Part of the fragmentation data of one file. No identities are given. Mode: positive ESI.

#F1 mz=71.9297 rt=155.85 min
71.9296; 100 | 55.9348; 92 | 55.9568; 28
42.0338; 6

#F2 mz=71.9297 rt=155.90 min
71.9300; 100 | 55.9350; 72 | 55.9558; 8
42.0334; 5 | 56.0497; 3

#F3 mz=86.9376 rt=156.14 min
69.9342; 100 | 70.9423; 65 | 53.9394; 15
55.9343; 13 | 56.9425; 12 | 41.0395; 4
44.9915; 4

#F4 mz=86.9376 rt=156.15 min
69.9341; 100 | 70.9422; 73 | 53.9397; 22
55.9344; 15 | 56.9427; 14 | 86.9369; 6
58.9607; 6

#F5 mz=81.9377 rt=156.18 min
54.9476; 100 | 55.9342; 98 | 55.0429; 93
53.0396; 88 | 54.0426; 66 | 79.9410; 48
61.9972; 23 | 40.9882; 15 | 67.9482; 14
53.0634; 6 | 55.0716; 5

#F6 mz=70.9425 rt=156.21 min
70.9420; 100 | 53.9396; 93 | 55.9350; 29

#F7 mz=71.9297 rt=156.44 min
71.9294; 100 | 55.9348; 87 | 55.9562; 12
44.0502; 10 | 56.0494; 5

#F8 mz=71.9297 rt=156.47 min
71.9298; 100 | 55.9350; 95 | 57.0566; 8
42.0335; 5 | 44.0503; 4

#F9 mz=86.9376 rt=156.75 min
69.9341; 100 | 70.9423; 67 | 53.9400; 37
56.9421; 33 | 55.9348; 20 | 86.9361; 7
42.9664; 5

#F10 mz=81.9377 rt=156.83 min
79.9421; 100 | 53.9400; 65 | 55.0542; 48

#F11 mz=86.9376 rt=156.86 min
69.9341; 100 | 70.9424; 67 | 53.9398; 39
56.9428; 38 | 86.9364; 12 | 55.9347; 11
42.9667; 11 | 57.9328; 8

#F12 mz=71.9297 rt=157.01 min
71.9296; 100 | 55.9346; 67 | 57.0574; 9
55.9574; 7 | 42.0338; 5 | 56.0489; 4

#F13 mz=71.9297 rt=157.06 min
71.9294; 100 | 55.9349; 88 | 42.0346; 9

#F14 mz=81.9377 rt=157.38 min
55.9343; 100 | 79.0529; 61 | 67.9504; 26
81.9381; 22 | 79.0713; 9 | 79.0892; 5
53.9363; 5

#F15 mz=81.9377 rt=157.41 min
54.0229; 100 | 55.9341; 94 | 54.0414; 75
79.0550; 14

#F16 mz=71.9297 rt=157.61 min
71.9298; 100 | 55.9345; 93 | 42.0343; 19
57.0558; 5 | 56.0489; 4 | 44.0493; 4

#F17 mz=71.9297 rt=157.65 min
55.9351; 100 | 71.9297; 87 | 57.0575; 22
42.0347; 14 | 55.9557; 10 | 43.9537; 8
53.9387; 5

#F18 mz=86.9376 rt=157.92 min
69.9338; 100 | 70.9424; 100 | 56.9418; 37
53.9394; 24 | 41.0394; 19 | 58.0644; 14
58.9406; 10

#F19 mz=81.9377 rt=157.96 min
67.0409; 100 | 53.0387; 36 | 70.9412; 27
55.9336; 7 | 67.0681; 5

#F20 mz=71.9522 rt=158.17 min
71.9520; 100 | 55.9346; 75 | 42.0341; 31
55.9580; 22 | 57.0579; 18 | 55.0548; 8
44.0494; 6 | 56.0508; 5 | 43.9846; 5
70.0650; 4

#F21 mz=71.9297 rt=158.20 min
71.9301; 100 | 55.9347; 92 | 55.9583; 15
42.0344; 14 | 57.0583; 13 | 55.0546; 12
44.0500; 11 | 56.0493; 5

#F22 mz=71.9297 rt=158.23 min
55.9344; 100 | 71.9294; 71 | 55.9571; 25
56.0497; 14 | 42.0338; 13 | 70.0637; 9
44.0129; 8 | 53.0384; 7 | 55.0549; 7
44.0503; 6 | 57.0574; 4

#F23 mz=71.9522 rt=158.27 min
71.9523; 100 | 55.9347; 59 | 55.0544; 30
42.0337; 16 | 43.9531; 11 | 57.0563; 10
43.0175; 8 | 44.0482; 6 | 53.0363; 3
56.0482; 3

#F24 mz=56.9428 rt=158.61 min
55.9347; 100 | 56.9423; 33 | 56.9648; 15
56.0502; 4 | 57.0530; 1

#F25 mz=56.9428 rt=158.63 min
55.9346; 100 | 56.9418; 27 | 56.9648; 15
56.0498; 1 | 57.0514; 1

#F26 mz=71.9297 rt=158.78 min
55.9348; 100 | 71.9294; 88 | 55.9574; 28
57.0578; 26 | 44.0502; 13 | 55.0540; 11
41.0248; 10 | 53.0391; 10 | 41.0389; 6
70.2033; 5 | 56.0486; 4

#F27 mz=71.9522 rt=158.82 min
71.9517; 100 | 55.9347; 49 | 42.0337; 12
57.0584; 10 | 56.0502; 10 | 55.9567; 8
55.0556; 4 | 44.0472; 2

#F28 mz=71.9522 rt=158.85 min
71.9523; 100 | 55.9347; 56 | 42.0342; 29
55.9574; 25 | 57.0577; 12 | 56.0507; 6
44.0494; 4

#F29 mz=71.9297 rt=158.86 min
71.9296; 100 | 55.9347; 67 | 57.0568; 23
55.9578; 17 | 44.0489; 11 | 42.0330; 8
41.0387; 7 | 44.0130; 5

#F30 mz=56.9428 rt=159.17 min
56.9417; 100 | 42.0334; 2

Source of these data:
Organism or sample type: Homo sapiens
MS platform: 6545 Q-TOF LC/MS
Sample: dose: 40 uL injection
Title: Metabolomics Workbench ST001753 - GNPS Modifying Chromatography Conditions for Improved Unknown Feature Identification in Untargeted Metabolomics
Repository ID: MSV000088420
